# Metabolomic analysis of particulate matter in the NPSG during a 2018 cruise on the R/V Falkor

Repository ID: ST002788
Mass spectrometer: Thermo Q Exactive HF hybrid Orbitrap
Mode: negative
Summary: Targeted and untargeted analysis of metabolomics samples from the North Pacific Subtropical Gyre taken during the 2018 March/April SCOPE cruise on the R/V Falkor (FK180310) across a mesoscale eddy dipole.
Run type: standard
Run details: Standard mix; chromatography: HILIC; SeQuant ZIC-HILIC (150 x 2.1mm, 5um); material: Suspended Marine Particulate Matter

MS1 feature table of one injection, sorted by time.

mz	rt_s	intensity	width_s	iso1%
140.046	1031	1.5e5	15	-
227.270	1032	1.7e5	19	-
84.008	1032	1.4e5	88	-
105.959	1033	9.8e4	13	-
135.970	1034	1.5e5	17	-
149.994	1034	1.3e5	46	-
224.878	1034	1.1e5	6	-
61.027	1035	2.9e5	69	-
214.081	1035	1.7e5	25	-
156.056	1035	1.6e5	11	-
99.044	1035	1.3e5	40	-
108.019	1036	5.1e5	5	-
162.067	1036	4.7e5	14	-
189.078	1036	4.7e5	5	-
202.073	1036	3.9e5	9	-
90.009	1036	3.8e5	11	-
149.046	1036	3.5e5	5	-
111.019	1036	3.5e5	24	-
164.046	1036	3.4e5	4	-
216.089	1036	2.7e5	11	-
161.046	1036	2.4e5	5	-
150.030	1036	2.4e5	14	-
188.057	1036	2.2e5	12	-
174.067	1036	2.0e5	7	-
178.062	1036	1.8e5	31	-
226.073	1036	1.5e5	11	-
119.060	1036	1.5e5	20	-
151.062	1036	1.2e5	22	-
243.100	1036	1.0e5	9	-
65.997	1037	7.7e5	6	-
66.009	1037	6.9e5	8	-
95.024	1037	5.7e5	5	-
110.035	1037	5.2e5	4	-
98.024	1037	4.9e5	6	-
124.051	1037	4.8e5	20	-
125.035	1037	4.3e5	16	-
99.019	1037	3.7e5	13	-
119.024	1037	3.1e5	15	-
69.008	1037	3.0e5	12	-
114.019	1037	2.9e5	20	-
75.008	1037	2.8e5	5	-
94.004	1037	2.5e5	12	-
84.019	1037	1.5e5	8	-
217.073	1037	1.2e5	7	-
229.084	1037	1.1e5	7	-
132.019	1037	1.1e5	6	-
154.061	1037	1.0e5	11	-
100.039	1037	1.0e5	18	-
133.040	1040	3.9e5	7	-
225.089	1040	2.1e5	10	-
135.030	1040	2.1e5	12	-
165.078	1040	2.0e5	10	-
191.057	1040	1.8e5	12	-
151.050	1040	1.7e5	12	-
228.089	1040	1.7e5	17	-
160.062	1040	1.6e5	18	-
204.089	1040	1.5e5	10	-
110.043	1040	1.5e5	32	-
117.019	1040	1.5e5	31	-
164.082	1040	1.3e5	7	-
158.072	1040	1.3e5	10	-
230.105	1040	1.3e5	10	-
172.051	1040	1.1e5	8	-
72.992	1040	1.1e5	10	-
176.057	1040	1.1e5	16	-
133.051	1041	5.5e5	10	-
144.056	1041	2.7e5	15	-
76.969	1041	1.2e5	15	-
157.015	1041	1.2e5	43	-
210.078	1042	1.8e5	11	-
108.056	1042	1.8e5	10	-
183.067	1042	1.4e5	8	-
200.058	1042	1.4e5	10	-
215.093	1042	1.2e5	20	-
147.030	1042	1.1e5	15	-
135.019	1042	1.1e5	10	-
161.082	1045	1.7e5	20	-
127.050	1045	1.4e5	15	-
76.003	1045	1.3e5	8	-
249.971	1046	1.3e5	58	-
173.104	1047	3.3e5	17	-
61.002	1048	6.3e5	5	-
105.935	1048	1.2e5	44	-
110.035	1051	5.2e5	7	-
96.056	1051	2.2e5	12	-
98.035	1051	1.6e5	7	-
108.056	1051	1.5e5	5	-
219.088	1051	1.1e5	6	-
61.017	1052	4.6e5	14	-
227.273	1053	1.9e5	12	-
61.036	1054	1.8e5	16	-
135.970	1054	1.2e5	31	-
60.870	1056	5.8e5	17	-
76.969	1056	1.2e5	19	-
101.023	1056	1.1e5	7	-
60.947	1057	1.8e5	29	-
60.967	1058	5.5e5	14	-
105.935	1061	1.0e5	13	-
227.273	1062	1.8e5	6	-
127.050	1062	1.2e5	19	-
